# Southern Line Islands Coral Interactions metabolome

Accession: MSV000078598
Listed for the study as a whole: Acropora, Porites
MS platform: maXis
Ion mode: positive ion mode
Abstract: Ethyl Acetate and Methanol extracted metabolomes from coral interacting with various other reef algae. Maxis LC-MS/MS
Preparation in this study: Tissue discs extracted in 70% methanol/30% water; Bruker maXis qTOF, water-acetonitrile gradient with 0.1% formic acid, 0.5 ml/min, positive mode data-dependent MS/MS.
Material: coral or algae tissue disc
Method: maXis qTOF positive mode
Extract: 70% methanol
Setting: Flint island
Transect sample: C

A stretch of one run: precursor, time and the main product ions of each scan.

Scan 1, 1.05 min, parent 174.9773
M/Z | Intensity
---: | ---:
58.949 | 17.5
95.096 | 31.4
116.928 | 26.3
120.947 | 30.7
125.003 | 32.8
128.961 | 38.7
130.832 | 36.5
132.085 | 24.8
134.946 | 27.7
136.953 | 29.2
138.957 | 72.3
139.168 | 10.2
140.972 | 34.3
141.062 | 27.7
156.961 | 100.0
157.969 | 40.1
158.160 | 10.2
158.967 | 24.8

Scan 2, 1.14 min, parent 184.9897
M/Z | Intensity
---: | ---:
50.924 | 49.0
97.967 | 46.9
98.964 | 54.1
100.960 | 47.9
101.946 | 49.0
105.073 | 46.9
115.963 | 82.7
116.973 | 100.0
122.949 | 59.2
124.974 | 65.3
126.967 | 59.2
134.964 | 46.9
136.046 | 57.1
137.107 | 50.0
138.960 | 73.5
145.952 | 46.9
169.064 | 58.2
174.983 | 50.0

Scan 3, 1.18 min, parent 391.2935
M/Z | Intensity
---: | ---:
80.890 | 36.0
101.946 | 33.3
149.021 | 100.0
164.921 | 41.2
205.862 | 45.6
226.873 | 32.4
262.910 | 42.1
290.876 | 43.0
292.031 | 28.1
309.159 | 39.5
312.179 | 31.6
318.865 | 29.8
325.258 | 26.3
332.832 | 42.1
334.891 | 43.0
338.818 | 31.6
371.049 | 28.1
389.248 | 31.6

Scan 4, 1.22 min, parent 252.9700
M/Z | Intensity
---: | ---:
115.962 | 38.4
117.075 | 31.2
118.145 | 31.9
119.075 | 32.6
132.039 | 32.6
140.066 | 29.7
148.949 | 31.9
150.905 | 29.0
182.937 | 40.6
196.876 | 30.4
198.927 | 42.7
207.783 | 33.3
216.938 | 42.7
217.936 | 34.1
218.937 | 42.0
234.946 | 100.0
234.994 | 31.9
239.913 | 29.0

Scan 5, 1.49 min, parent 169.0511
M/Z | Intensity
---: | ---:
115.055 | 31.2
116.929 | 100.0
134.941 | 59.2
152.954 | 33.6
153.950 | 26.4
156.960 | 24.0

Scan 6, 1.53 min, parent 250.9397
M/Z | Intensity
---: | ---:
84.944 | 40.5
129.072 | 35.7
131.090 | 33.3
136.951 | 31.7
151.109 | 31.0
158.923 | 31.0
159.027 | 31.0
159.904 | 31.7
176.972 | 38.1
181.085 | 34.1
185.926 | 30.2
191.945 | 42.8
198.926 | 33.3
198.976 | 33.3
200.946 | 34.9
211.046 | 33.3
216.937 | 42.1
234.947 | 100.0

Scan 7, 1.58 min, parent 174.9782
M/Z | Intensity
---: | ---:
106.993 | 53.3
111.951 | 19.1
113.939 | 17.8
132.005 | 32.9
133.926 | 21.7
133.980 | 32.9
138.954 | 64.5
139.958 | 25.7
142.981 | 27.0
145.961 | 19.1
148.032 | 27.6
151.018 | 33.5
154.027 | 21.1
154.848 | 19.7
156.962 | 100.0
159.916 | 40.1
163.991 | 25.0
168.966 | 26.3

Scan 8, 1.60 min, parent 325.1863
M/Z | Intensity
---: | ---:
109.045 | 83.0
114.970 | 73.6
120.076 | 52.8
136.937 | 75.5
180.950 | 69.8
182.945 | 81.2
190.948 | 75.5
211.101 | 73.6
212.004 | 100.0
215.099 | 83.0
218.890 | 58.5
230.878 | 60.4
234.909 | 86.8
237.061 | 67.9
260.894 | 75.5
270.945 | 56.6
282.941 | 71.7
304.856 | 60.4

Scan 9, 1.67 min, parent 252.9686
M/Z | Intensity
---: | ---:
130.005 | 35.2
135.110 | 26.9
136.918 | 25.5
155.915 | 31.0
164.967 | 27.6
170.964 | 30.3
182.937 | 33.1
183.912 | 28.3
183.977 | 29.7
198.928 | 48.3
199.057 | 26.2
216.037 | 26.9
216.932 | 36.5
217.948 | 27.6
218.925 | 37.2
234.950 | 100.0
238.122 | 27.6
242.910 | 35.9

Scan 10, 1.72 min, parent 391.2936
M/Z | Intensity
---: | ---:
122.034 | 53.9
149.021 | 100.0
150.876 | 27.9
164.923 | 28.9
223.058 | 25.0
244.902 | 38.5
255.922 | 42.3
301.882 | 26.9
311.147 | 36.5
321.393 | 28.9
331.219 | 22.1
338.939 | 45.2
351.381 | 57.7
362.291 | 32.7

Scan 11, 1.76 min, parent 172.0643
M/Z | Intensity
---: | ---:
63.003 | 21.9
115.973 | 13.3
116.931 | 51.4
118.930 | 51.4
133.977 | 45.7
134.943 | 37.1
135.975 | 30.5
138.951 | 78.1
138.983 | 30.5
140.954 | 27.6
143.076 | 28.6
148.939 | 28.6
152.957 | 43.8
156.964 | 100.0

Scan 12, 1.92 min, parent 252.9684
M/Z | Intensity
---: | ---:
80.881 | 49.1
120.955 | 33.3
124.083 | 33.3
139.986 | 36.1
146.901 | 44.4
148.905 | 37.0
174.937 | 47.2
181.094 | 48.1
185.026 | 38.0
198.924 | 66.7
199.929 | 42.6
208.928 | 44.4
213.933 | 43.5
216.944 | 100.0
218.925 | 34.3
218.951 | 40.7
234.948 | 67.6
235.959 | 53.7

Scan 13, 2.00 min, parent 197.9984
M/Z | Intensity
---: | ---:
47.925 | 21.4
81.968 | 17.1
116.928 | 21.4
119.893 | 17.1
122.955 | 33.3
124.081 | 16.7
134.955 | 26.7
135.115 | 21.9
137.973 | 16.7
138.950 | 100.0
140.911 | 19.5
156.962 | 70.5
158.959 | 20.0
172.997 | 20.0
174.972 | 40.0
175.971 | 17.1
192.986 | 18.1
193.994 | 20.9

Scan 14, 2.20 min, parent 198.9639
M/Z | Intensity
---: | ---:
116.924 | 35.6
116.973 | 34.8
120.954 | 52.2
125.002 | 47.8
134.938 | 33.0
136.949 | 46.9
138.949 | 100.0
138.966 | 22.6
156.964 | 33.0
157.957 | 20.9
158.963 | 69.6
172.079 | 30.4
172.950 | 48.7
174.829 | 45.2
174.969 | 46.1
176.964 | 33.0
192.980 | 20.0
194.987 | 25.2

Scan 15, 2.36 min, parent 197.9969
M/Z | Intensity
---: | ---:
116.065 | 15.1
120.957 | 39.6
128.986 | 20.3
134.944 | 20.3
136.937 | 17.2
138.952 | 69.8
139.946 | 15.1
140.946 | 21.4
140.963 | 26.6
150.954 | 15.1
152.949 | 23.4
154.915 | 18.8
156.963 | 46.4
157.957 | 21.4
158.971 | 19.3
174.974 | 100.0
178.913 | 18.2
192.983 | 25.0

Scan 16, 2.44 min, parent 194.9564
M/Z | Intensity
---: | ---:
110.009 | 41.4
111.047 | 25.2
115.962 | 36.9
116.931 | 43.2
130.962 | 36.0
133.100 | 59.5
138.961 | 41.4
141.973 | 22.5
144.922 | 42.3
150.964 | 37.8
151.091 | 35.1
156.961 | 27.0
161.989 | 31.5
172.923 | 39.6
174.969 | 100.0
174.992 | 28.8
175.965 | 45.0
190.970 | 61.3

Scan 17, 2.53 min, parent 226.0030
M/Z | Intensity
---: | ---:
98.960 | 31.6
106.074 | 40.8
118.925 | 33.7
120.957 | 29.6
122.972 | 45.9
132.083 | 29.6
133.105 | 36.7
136.958 | 41.8
138.964 | 100.0
140.064 | 31.6
142.907 | 34.7
143.952 | 56.1
148.951 | 44.9
156.975 | 29.6
158.991 | 35.7
168.958 | 36.7
188.986 | 40.8
189.953 | 37.7

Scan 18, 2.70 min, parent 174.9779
M/Z | Intensity
---: | ---:
106.993 | 23.3
115.153 | 20.2
119.017 | 24.9
121.933 | 21.8
122.951 | 22.8
123.954 | 20.7
125.000 | 18.7
133.979 | 28.0
138.954 | 65.3
140.965 | 22.3
148.944 | 31.1
156.964 | 100.0
157.961 | 20.2
157.975 | 28.0
158.976 | 23.8
162.974 | 20.2
171.850 | 19.7
174.975 | 51.3

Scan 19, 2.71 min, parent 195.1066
M/Z | Intensity
---: | ---:
102.941 | 32.0
122.950 | 32.0
124.969 | 41.2
134.940 | 43.3
136.974 | 43.3
138.950 | 79.4
156.966 | 100.0
174.978 | 79.4
178.060 | 23.7
179.940 | 45.4

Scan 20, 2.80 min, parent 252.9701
M/Z | Intensity
---: | ---:
116.928 | 29.8
120.974 | 31.2
138.931 | 27.0
156.973 | 28.4
158.112 | 33.3
187.005 | 29.8
194.907 | 32.6
198.932 | 27.7
200.922 | 51.1
201.921 | 36.2
208.918 | 34.0
216.935 | 75.2
218.925 | 34.0
227.933 | 29.1
234.949 | 100.0
236.902 | 31.9
236.945 | 42.6
252.968 | 31.9

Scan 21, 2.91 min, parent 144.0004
M/Z | Intensity
---: | ---:
97.959 | 86.8
115.053 | 62.3
138.949 | 100.0

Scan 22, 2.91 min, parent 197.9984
M/Z | Intensity
---: | ---:
57.980 | 28.4
100.952 | 23.1
105.070 | 29.9
120.950 | 34.3
123.045 | 38.1
134.950 | 27.6
138.950 | 51.5
140.957 | 61.2
142.938 | 32.1
156.963 | 96.3
160.904 | 29.1
162.930 | 34.3
171.964 | 27.6
172.988 | 29.9
174.970 | 100.0
175.978 | 35.8
177.980 | 26.9
194.904 | 30.6

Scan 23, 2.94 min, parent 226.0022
M/Z | Intensity
---: | ---:
77.950 | 33.9
96.939 | 33.9
101.950 | 37.4
104.963 | 39.1
110.940 | 37.4
116.930 | 35.6
118.969 | 40.0
126.966 | 48.7
141.957 | 33.9
160.060 | 38.3
164.921 | 37.4
167.968 | 44.3
174.981 | 39.1
174.988 | 37.4
179.070 | 37.4
184.974 | 100.0
186.970 | 40.0
215.067 | 32.2

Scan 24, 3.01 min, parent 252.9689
M/Z | Intensity
---: | ---:
87.089 | 59.1
111.080 | 46.4
116.935 | 38.2
127.020 | 34.5
146.961 | 47.3
152.951 | 33.6
163.905 | 33.6
166.964 | 40.0
198.926 | 39.1
199.951 | 30.9
200.949 | 40.9
204.895 | 38.2
212.909 | 41.8
212.932 | 33.6
216.943 | 66.4
222.975 | 32.7
224.138 | 35.4
234.948 | 100.0

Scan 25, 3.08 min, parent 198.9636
M/Z | Intensity
---: | ---:
98.895 | 30.7
103.052 | 33.1
119.082 | 26.8
120.954 | 38.6
122.952 | 40.2
134.941 | 26.8
138.951 | 23.6
139.949 | 26.0
152.954 | 40.9
155.957 | 42.5
156.961 | 100.0
156.996 | 37.0
158.974 | 48.8
169.069 | 28.3
170.969 | 25.2
174.972 | 64.6
175.974 | 63.0
192.983 | 28.3

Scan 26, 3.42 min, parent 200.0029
M/Z | Intensity
---: | ---:
84.983 | 41.0
96.933 | 35.0
106.993 | 47.0
116.969 | 32.0
120.953 | 73.0
122.954 | 48.0
124.971 | 17.0
125.917 | 39.0
134.944 | 100.0
138.962 | 69.0
140.963 | 32.0
146.959 | 40.0
151.045 | 41.0
156.962 | 81.0
158.969 | 79.0
169.020 | 17.0
174.981 | 41.0
174.988 | 84.0

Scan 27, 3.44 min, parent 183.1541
M/Z | Intensity
---: | ---:
84.055 | 33.6
97.959 | 36.1
98.960 | 100.0
99.954 | 20.5
101.950 | 36.1
113.958 | 32.0
116.974 | 51.7
119.961 | 38.5
120.944 | 48.4
122.981 | 41.8
126.966 | 30.3
126.982 | 28.7
128.020 | 24.6
130.948 | 56.5
132.979 | 24.6
133.974 | 36.9
154.987 | 30.3
174.968 | 27.9

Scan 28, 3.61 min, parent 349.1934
M/Z | Intensity
---: | ---:
120.081 | 91.5
129.101 | 72.3
143.117 | 74.5
154.960 | 78.7
160.088 | 87.2
206.031 | 83.0
209.108 | 76.6
229.152 | 76.6
237.902 | 74.5
241.968 | 85.1
243.861 | 100.0
250.894 | 95.8
251.857 | 83.0
266.037 | 78.7
288.357 | 74.5
306.931 | 93.6
327.914 | 100.0
333.022 | 85.1

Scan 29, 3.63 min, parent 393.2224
M/Z | Intensity
---: | ---:
87.049 | 85.5
151.036 | 79.1
167.090 | 69.4
179.036 | 64.5
190.932 | 75.8
251.131 | 91.9
263.130 | 82.3
287.219 | 66.1
295.132 | 98.4
306.875 | 67.7
312.884 | 74.2
315.901 | 83.8
331.383 | 66.1
332.398 | 100.0
347.382 | 70.9
347.865 | 74.2
386.293 | 100.0
391.191 | 69.4

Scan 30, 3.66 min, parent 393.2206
M/Z | Intensity
---: | ---:
149.025 | 100.0
214.947 | 31.7
219.111 | 19.0
229.155 | 41.3
255.177 | 26.2
256.269 | 34.1
279.892 | 29.4
283.209 | 31.7
290.907 | 24.6
300.190 | 30.2
308.128 | 24.6
310.189 | 27.8
327.953 | 34.1
343.870 | 29.4
343.918 | 34.9
356.924 | 47.6
374.843 | 28.6
391.154 | 33.3

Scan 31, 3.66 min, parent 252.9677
M/Z | Intensity
---: | ---:
110.070 | 29.2
115.962 | 40.1
124.008 | 28.5
128.952 | 28.5
134.057 | 31.4
136.904 | 28.5
149.905 | 27.0
165.975 | 24.8
173.933 | 40.1
182.044 | 33.6
183.913 | 29.9
188.981 | 27.0
194.948 | 34.3
198.906 | 24.8
198.935 | 26.3
216.929 | 100.0
224.908 | 29.2
234.942 | 76.7

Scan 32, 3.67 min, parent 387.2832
M/Z | Intensity
---: | ---:
149.041 | 40.0
168.111 | 31.6
176.116 | 46.3
197.071 | 30.5
205.130 | 100.0
206.125 | 30.5
208.136 | 44.2
258.108 | 44.2
272.135 | 36.8
277.908 | 32.6
294.933 | 49.5
295.850 | 37.9
297.891 | 37.9
301.177 | 32.6
318.922 | 53.7
334.880 | 50.5
336.919 | 47.4
385.139 | 34.7

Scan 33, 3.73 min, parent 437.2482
M/Z | Intensity
---: | ---:
119.091 | 88.1
144.059 | 54.2
151.070 | 52.5
164.916 | 93.2
243.084 | 67.8
258.194 | 76.3
285.313 | 62.7
311.049 | 49.1
316.354 | 69.5
318.386 | 74.6
320.901 | 88.1
325.266 | 64.4
334.051 | 52.5
354.878 | 66.1
358.856 | 100.0
360.249 | 44.0
362.830 | 74.6
377.178 | 47.4

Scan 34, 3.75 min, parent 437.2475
M/Z | Intensity
---: | ---:
141.995 | 62.0
144.061 | 74.0
212.988 | 78.0
218.040 | 84.0
232.927 | 82.0
241.089 | 72.0
254.869 | 66.0
255.846 | 96.0
270.928 | 76.0
304.866 | 86.0
316.917 | 92.0
341.902 | 82.0
343.830 | 78.0
361.780 | 84.0
363.873 | 84.0
377.171 | 100.0
378.858 | 76.0
422.178 | 66.0

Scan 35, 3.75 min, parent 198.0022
M/Z | Intensity
---: | ---:
100.956 | 24.0
117.002 | 44.2
117.929 | 31.8
120.955 | 93.0
121.946 | 36.4
122.944 | 30.2
134.941 | 23.3
138.924 | 38.0
138.950 | 98.4
139.008 | 20.9
139.950 | 38.8
140.958 | 37.2
156.966 | 70.6
157.972 | 26.4
158.965 | 26.4
170.922 | 31.0
174.973 | 100.0
176.976 | 42.6

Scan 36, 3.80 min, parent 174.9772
M/Z | Intensity
---: | ---:
96.996 | 32.2
104.999 | 28.1
106.989 | 38.8
108.939 | 31.4
120.953 | 33.1
121.027 | 24.0
121.937 | 26.4
129.051 | 27.3
129.164 | 14.9
134.938 | 28.1
138.952 | 40.5
140.038 | 25.6
140.952 | 61.1
156.965 | 100.0
158.097 | 28.1
158.956 | 34.7
161.122 | 28.9
174.974 | 74.4

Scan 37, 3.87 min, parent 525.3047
M/Z | Intensity
---: | ---:
150.061 | 61.0
163.088 | 81.4
211.055 | 79.7
273.141 | 64.4
276.103 | 64.4
277.099 | 71.2
320.894 | 96.6
325.255 | 69.5
333.865 | 67.8
335.850 | 79.7
364.427 | 100.0
368.978 | 72.9
398.335 | 76.3
409.858 | 67.8
432.886 | 66.1
453.338 | 69.5
486.819 | 69.5
523.234 | 72.9

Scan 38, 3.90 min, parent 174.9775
M/Z | Intensity
---: | ---:
116.974 | 44.8
117.068 | 39.6
120.941 | 37.9
133.029 | 33.6
137.929 | 27.6
138.947 | 100.0
138.966 | 31.0
139.885 | 25.0
139.953 | 28.4
140.104 | 33.6
140.946 | 60.4
142.981 | 29.3
145.052 | 32.8
154.989 | 19.8
156.965 | 31.9
157.967 | 36.2
164.918 | 12.9
168.971 | 30.2

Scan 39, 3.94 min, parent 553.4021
M/Z | Intensity
---: | ---:
130.082 | 55.4
143.088 | 59.0
147.112 | 83.1
159.117 | 53.0
193.110 | 54.2
199.119 | 59.0
255.209 | 55.4
274.063 | 61.4
279.157 | 56.6
336.262 | 55.4
353.250 | 98.7
393.887 | 56.6
481.335 | 75.9
487.344 | 65.0
500.360 | 100.0
517.355 | 56.6
535.365 | 68.6
536.381 | 93.9

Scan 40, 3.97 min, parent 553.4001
M/Z | Intensity
---: | ---:
130.084 | 47.1
145.092 | 41.2
163.111 | 44.1
229.154 | 50.0
273.147 | 48.0
284.218 | 44.1
305.217 | 40.2
317.228 | 39.2
340.850 | 43.1
388.800 | 51.0
437.786 | 43.1
438.398 | 53.9
442.182 | 40.2
488.352 | 40.2
499.361 | 69.6
517.364 | 100.0
518.359 | 44.1
522.784 | 42.2

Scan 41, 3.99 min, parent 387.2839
M/Z | Intensity
---: | ---:
149.025 | 16.4
160.962 | 14.5
178.116 | 26.6
179.126 | 13.2
182.956 | 12.5
185.067 | 12.2
187.081 | 12.2
198.925 | 14.1
200.915 | 13.5
203.011 | 11.5
205.131 | 100.0
226.927 | 16.1
268.125 | 15.5
271.863 | 13.5
285.158 | 22.7
285.851 | 15.1
328.883 | 15.8
357.259 | 12.2

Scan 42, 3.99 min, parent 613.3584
M/Z | Intensity
---: | ---:
101.068 | 54.4
135.052 | 80.7
136.067 | 63.2
158.964 | 89.5
267.154 | 61.4
304.248 | 47.4
376.389 | 80.7
413.273 | 49.2
452.796 | 49.2
454.798 | 70.2
456.841 | 63.2
465.895 | 100.0
494.822 | 64.9
508.372 | 84.3
510.969 | 45.6
522.838 | 64.9
537.051 | 70.2
611.319 | 50.9

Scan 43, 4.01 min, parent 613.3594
M/Z | Intensity
---: | ---:
206.145 | 78.2
228.131 | 60.9
265.790 | 37.0
274.102 | 65.2
357.082 | 67.4
391.268 | 60.9
444.890 | 58.7
452.135 | 32.6
460.789 | 58.7
478.938 | 56.5
493.813 | 69.6
504.489 | 73.9
531.980 | 93.5
538.791 | 54.3
545.209 | 60.9
548.732 | 41.3
559.870 | 100.0
605.243 | 67.4

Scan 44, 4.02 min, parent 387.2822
M/Z | Intensity
---: | ---:
99.045 | 14.6
107.085 | 17.9
155.081 | 13.8
160.983 | 19.5
164.921 | 21.9
178.118 | 58.2
195.914 | 13.0
198.847 | 14.6
205.132 | 100.0
206.134 | 28.9
223.061 | 19.1
268.161 | 17.5
268.865 | 14.2
308.851 | 21.5
328.883 | 20.7
331.201 | 15.4
333.908 | 16.7
346.848 | 19.9

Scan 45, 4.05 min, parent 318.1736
M/Z | Intensity
---: | ---:
133.084 | 18.8
180.961 | 20.2
185.118 | 23.9
186.121 | 19.7
193.063 | 18.8
200.915 | 21.1
202.079 | 21.6
205.131 | 100.0
206.136 | 34.3
206.951 | 18.8
221.921 | 29.1
254.948 | 28.6
259.147 | 19.3
275.068 | 26.3
291.929 | 24.4
298.182 | 23.9
299.183 | 20.7
316.192 | 54.4

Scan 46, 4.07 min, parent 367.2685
M/Z | Intensity
---: | ---:
73.107 | 32.1
146.995 | 29.2
150.085 | 29.2
156.138 | 29.9
178.121 | 30.7
183.146 | 31.4
183.163 | 48.9
185.118 | 100.0
187.013 | 32.8
205.133 | 54.7
214.897 | 33.6
233.070 | 31.4
236.905 | 29.9
290.900 | 35.0
291.002 | 32.1
339.213 | 31.4
352.972 | 40.9
355.910 | 32.1

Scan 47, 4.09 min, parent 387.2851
M/Z | Intensity
---: | ---:
93.966 | 4.5
107.969 | 5.6
156.139 | 6.3
178.119 | 26.6
186.125 | 4.8
196.133 | 4.8
205.132 | 100.0
206.028 | 7.2
206.137 | 13.8
207.134 | 5.5
207.987 | 5.5
223.148 | 10.1
244.871 | 5.0
285.838 | 4.6
315.349 | 5.6
318.915 | 5.0
336.850 | 4.9
347.071 | 4.6

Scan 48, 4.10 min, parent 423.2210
M/Z | Intensity
---: | ---:
138.027 | 18.9
159.092 | 15.2
173.073 | 23.5
176.084 | 23.5
178.126 | 18.0
181.047 | 16.1
205.128 | 100.0
240.157 | 17.1
241.067 | 19.8
281.139 | 18.0
283.172 | 25.3
307.105 | 20.7
313.891 | 19.4
337.362 | 22.1
340.362 | 26.7
349.865 | 20.3
420.279 | 15.7
421.251 | 17.1

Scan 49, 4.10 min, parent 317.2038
M/Z | Intensity
---: | ---:
138.088 | 37.2
140.923 | 52.2
144.095 | 46.0
171.102 | 44.2
178.122 | 39.8
184.114 | 69.0
194.912 | 35.4
205.131 | 100.0
211.113 | 39.8
212.881 | 38.9
223.145 | 40.7
232.958 | 36.3
240.068 | 35.4
241.130 | 38.9
246.909 | 34.5
267.933 | 50.4
274.894 | 49.6
298.181 | 41.6

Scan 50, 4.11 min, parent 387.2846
M/Z | Intensity
---: | ---:
104.928 | 4.2
107.967 | 3.6
156.139 | 3.5
177.802 | 3.4
178.119 | 30.2
178.159 | 4.1
179.121 | 6.1
196.062 | 4.2
196.128 | 3.8
205.132 | 100.0
206.133 | 15.1
240.935 | 3.5
283.115 | 3.6
284.940 | 3.3
285.925 | 3.7
303.222 | 4.2
310.873 | 4.7
349.891 | 3.3

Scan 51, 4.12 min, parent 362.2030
M/Z | Intensity
---: | ---:
144.978 | 98.1
156.138 | 73.6
159.062 | 66.0
181.078 | 75.5
183.147 | 83.0
184.129 | 69.8
235.960 | 69.8
238.885 | 83.0
240.094 | 71.7
249.946 | 73.6
260.933 | 100.0
272.885 | 58.5
306.896 | 90.5
309.293 | 66.0
310.893 | 98.1
321.208 | 79.2
343.203 | 58.5
359.686 | 69.8

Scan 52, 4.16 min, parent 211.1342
M/Z | Intensity
---: | ---:
96.996 | 92.7
106.964 | 81.8
112.987 | 83.6
115.006 | 98.2
118.962 | 70.9
124.969 | 76.4
125.085 | 83.6
133.975 | 100.0
135.080 | 72.7
139.004 | 70.9
140.960 | 70.9
151.983 | 70.9
152.099 | 74.6
153.955 | 94.5
168.955 | 85.4
173.049 | 85.4
193.121 | 100.0
194.082 | 87.3

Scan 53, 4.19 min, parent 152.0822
M/Z | Intensity
---: | ---:
109.101 | 43.9
116.930 | 85.4
118.971 | 33.3
121.086 | 32.5
122.016 | 27.6
130.023 | 35.0
134.942 | 100.0
135.038 | 30.9
136.941 | 31.7
138.129 | 30.9
139.132 | 37.4

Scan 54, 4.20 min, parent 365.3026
M/Z | Intensity
---: | ---:
138.125 | 14.5
152.956 | 11.0
156.139 | 100.0
156.178 | 12.1
183.093 | 12.6
183.148 | 73.4
183.198 | 10.4
184.151 | 22.7
185.114 | 24.7
185.157 | 13.1
207.135 | 16.2
232.062 | 12.3
233.909 | 11.2
266.215 | 10.4
273.881 | 11.0
276.106 | 20.3
290.913 | 12.9
338.206 | 15.3

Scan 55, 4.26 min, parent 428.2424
M/Z | Intensity
---: | ---:
124.078 | 72.7
133.088 | 93.9
166.088 | 72.7
239.011 | 60.6
269.178 | 77.3
294.212 | 59.1
303.891 | 60.6
307.004 | 65.1
344.827 | 63.6
352.415 | 57.5
359.867 | 78.8
367.862 | 57.5
380.350 | 60.6
381.313 | 78.8
384.117 | 80.3
400.340 | 59.1
411.314 | 100.0
425.188 | 74.2

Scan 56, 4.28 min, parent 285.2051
M/Z | Intensity
---: | ---:
176.956 | 16.0
183.101 | 44.9
184.111 | 95.0
185.119 | 97.7
186.089 | 27.7
186.123 | 19.8
196.114 | 21.9
198.130 | 100.0
198.931 | 15.7
199.132 | 32.9
210.125 | 14.3
212.142 | 87.5
216.933 | 14.6
224.141 | 22.2
227.115 | 22.7
234.957 | 16.9
240.172 | 48.4
241.175 | 23.3

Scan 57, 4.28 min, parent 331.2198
M/Z | Intensity
---: | ---:
167.082 | 38.1
170.098 | 39.7
206.094 | 41.3
210.847 | 73.0
223.121 | 47.6
236.948 | 66.7
247.970 | 76.2
250.976 | 30.2
251.181 | 34.9
252.311 | 71.4
255.114 | 57.1
257.050 | 52.4
269.914 | 88.9
270.925 | 100.0
290.863 | 61.9
292.900 | 49.2
311.073 | 58.7
329.185 | 54.0

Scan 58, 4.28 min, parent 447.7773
M/Z | Intensity
---: | ---:
133.089 | 49.5
166.089 | 100.0
177.113 | 41.1
188.101 | 55.1
207.103 | 51.4
221.136 | 43.0
248.115 | 55.1
282.877 | 56.1
334.676 | 45.8
349.898 | 41.1
352.852 | 41.1
362.875 | 39.3
395.845 | 41.1
397.367 | 40.2
425.903 | 43.9
427.256 | 41.1
439.232 | 49.5
441.191 | 53.3

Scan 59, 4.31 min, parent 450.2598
M/Z | Intensity
---: | ---:
102.073 | 55.2
133.083 | 100.0
155.100 | 63.1
172.121 | 61.9
221.142 | 51.3
233.154 | 56.6
238.137 | 57.9
266.163 | 50.0
329.373 | 73.7
335.134 | 48.7
347.110 | 73.7
359.157 | 57.9
374.904 | 52.6
388.144 | 63.1
393.203 | 60.5
406.857 | 60.5
414.889 | 76.3
430.871 | 64.4

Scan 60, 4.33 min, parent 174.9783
M/Z | Intensity
---: | ---:
118.072 | 43.9
120.939 | 35.7
127.986 | 31.6
130.068 | 30.6
132.005 | 26.5
133.979 | 44.9
134.997 | 55.1
136.993 | 9.2
138.952 | 100.0
138.975 | 40.8
139.017 | 13.3
139.946 | 40.8
140.955 | 32.6
150.979 | 59.2
152.951 | 33.7
156.962 | 33.7
157.961 | 34.7
160.922 | 22.4

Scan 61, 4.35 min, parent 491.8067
M/Z | Intensity
---: | ---:
124.078 | 56.6
133.087 | 100.0
144.080 | 59.2
166.088 | 67.1
182.050 | 56.6
185.097 | 73.7
226.954 | 72.4
233.106 | 57.9
255.063 | 77.6
285.047 | 72.4
335.208 | 68.4
386.883 | 57.9
413.144 | 56.6
426.150 | 61.9
428.017 | 64.5
442.785 | 60.5
444.839 | 55.3
480.219 | 54.0

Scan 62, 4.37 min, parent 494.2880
M/Z | Intensity
---: | ---:
124.083 | 65.1
146.091 | 84.1
177.116 | 74.6
251.130 | 80.9
263.142 | 77.8
339.834 | 77.8
340.884 | 100.0
369.452 | 98.4
381.395 | 77.8
393.149 | 71.4
423.874 | 66.7
434.830 | 65.1
439.816 | 71.4
442.466 | 65.1
446.844 | 69.8
455.540 | 68.2
463.154 | 88.9
492.225 | 77.8

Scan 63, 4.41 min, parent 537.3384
M/Z | Intensity
---: | ---:
130.071 | 61.6
177.113 | 69.3
311.126 | 55.8
314.202 | 69.3
337.877 | 76.9
340.847 | 61.6
367.015 | 73.1
372.999 | 71.2
388.910 | 100.0
392.813 | 65.4
403.296 | 59.6
416.814 | 57.7
437.324 | 59.6
472.262 | 84.7
474.323 | 65.4
482.171 | 86.6
496.226 | 90.4
535.332 | 53.9

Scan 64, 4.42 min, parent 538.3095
M/Z | Intensity
---: | ---:
114.011 | 67.3
161.023 | 75.9
166.091 | 70.7
188.103 | 91.4
225.129 | 67.3
232.936 | 72.4
268.177 | 74.1
285.154 | 75.9
325.171 | 75.9
350.084 | 100.0
442.494 | 82.7
456.870 | 89.7
480.483 | 70.7
493.012 | 70.7
494.454 | 75.9
497.961 | 77.6
498.507 | 79.3
507.508 | 81.0

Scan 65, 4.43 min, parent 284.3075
M/Z | Intensity
---: | ---:
96.120 | 30.3
105.027 | 29.6
137.037 | 43.7
150.092 | 100.0
184.115 | 33.8
185.107 | 40.8
193.038 | 33.8
199.850 | 31.0
199.946 | 45.1
211.150 | 33.1
223.939 | 31.0
225.144 | 29.6
227.011 | 33.8
228.119 | 26.8
228.901 | 28.2
244.936 | 35.9
252.966 | 26.8
257.076 | 31.7

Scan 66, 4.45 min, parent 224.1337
M/Z | Intensity
---: | ---:
109.105 | 38.2
110.095 | 42.4
115.964 | 32.6
116.928 | 29.2
121.957 | 52.8
126.973 | 27.8
134.055 | 26.4
150.093 | 100.0
152.111 | 30.6
156.977 | 36.8
175.981 | 26.4
177.913 | 30.6
184.958 | 28.5
184.973 | 26.4
195.095 | 28.5
196.125 | 28.5
204.073 | 34.0
206.111 | 29.2

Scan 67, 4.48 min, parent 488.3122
M/Z | Intensity
---: | ---:
212.065 | 79.6
216.101 | 100.0
226.951 | 83.3
231.111 | 75.9
284.087 | 74.0
308.897 | 70.3
332.869 | 72.2
333.883 | 83.3
344.930 | 88.9
363.345 | 87.0
368.874 | 83.3
377.038 | 79.6
378.857 | 74.0
386.903 | 70.3
409.169 | 72.2
428.215 | 90.7
446.701 | 72.2
470.288 | 74.0

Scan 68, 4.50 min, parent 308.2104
M/Z | Intensity
---: | ---:
110.994 | 30.9
142.964 | 41.6
173.012 | 32.2
177.068 | 24.2
197.032 | 30.2
197.120 | 31.5
200.855 | 28.9
210.128 | 100.0
212.050 | 30.2
214.099 | 23.5
216.871 | 27.5
221.927 | 25.5
226.873 | 27.5
235.953 | 23.5
238.147 | 32.9
260.919 | 34.9
268.943 | 30.9
271.121 | 37.6

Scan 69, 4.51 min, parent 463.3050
M/Z | Intensity
---: | ---:
107.094 | 40.1
139.034 | 32.9
145.107 | 25.8
177.123 | 24.0
195.123 | 23.4
197.124 | 27.5
227.139 | 36.5
237.113 | 24.0
261.836 | 24.0
266.179 | 28.1
296.243 | 28.1
298.351 | 25.1
319.236 | 25.1
336.868 | 30.5
337.247 | 100.0
412.276 | 25.8
433.760 | 32.3
461.228 | 24.0

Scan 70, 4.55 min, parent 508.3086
M/Z | Intensity
---: | ---:
163.032 | 50.0
166.083 | 77.0
186.119 | 67.6
215.134 | 47.3
301.913 | 74.3
348.280 | 47.3
353.114 | 50.0
357.974 | 56.8
371.229 | 41.9
401.125 | 41.9
432.699 | 45.9
442.931 | 45.9
443.157 | 43.2
459.213 | 56.8
464.873 | 44.6
473.300 | 45.9
506.337 | 43.2
508.304 | 100.0

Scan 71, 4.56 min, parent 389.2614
M/Z | Intensity
---: | ---:
109.066 | 45.2
139.006 | 52.7
144.078 | 51.6
149.023 | 100.0
204.096 | 58.1
213.101 | 66.7
265.836 | 51.6
278.901 | 57.0
310.908 | 47.3
319.857 | 45.2
320.912 | 43.0
328.876 | 58.1
348.886 | 48.4
356.883 | 71.0
361.390 | 45.2
364.902 | 43.0
387.228 | 44.1
387.248 | 48.4

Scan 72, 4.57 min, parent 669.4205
M/Z | Intensity
---: | ---:
135.055 | 50.0
166.088 | 65.7
352.098 | 62.9
376.181 | 38.6
405.971 | 51.4
432.824 | 54.3
463.232 | 45.7
466.781 | 57.1
476.845 | 37.1
490.771 | 35.7
493.057 | 68.6
499.446 | 100.0
527.107 | 84.3
550.683 | 32.9
590.818 | 34.3
598.272 | 65.7
621.282 | 38.6
656.147 | 31.4

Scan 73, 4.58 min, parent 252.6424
M/Z | Intensity
---: | ---:
138.092 | 35.8
149.065 | 39.5
161.061 | 35.8
168.974 | 39.5
173.136 | 36.7
176.166 | 44.9
178.921 | 34.9
185.081 | 44.0
186.918 | 33.9
187.114 | 54.2
188.978 | 33.9
191.945 | 33.9
199.929 | 40.4
216.939 | 57.8
230.144 | 46.8
234.113 | 43.1
234.944 | 100.0
235.951 | 33.9

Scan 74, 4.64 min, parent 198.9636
M/Z | Intensity
---: | ---:
100.950 | 38.5
101.948 | 37.6
122.945 | 41.3
124.076 | 40.4
132.963 | 35.8
138.953 | 100.0
140.961 | 48.6
146.060 | 36.7
152.957 | 43.1
156.945 | 38.5
156.965 | 63.3
157.964 | 44.9
158.970 | 43.1
163.045 | 36.7
174.974 | 59.6
176.978 | 38.5
178.985 | 35.8
192.986 | 38.5
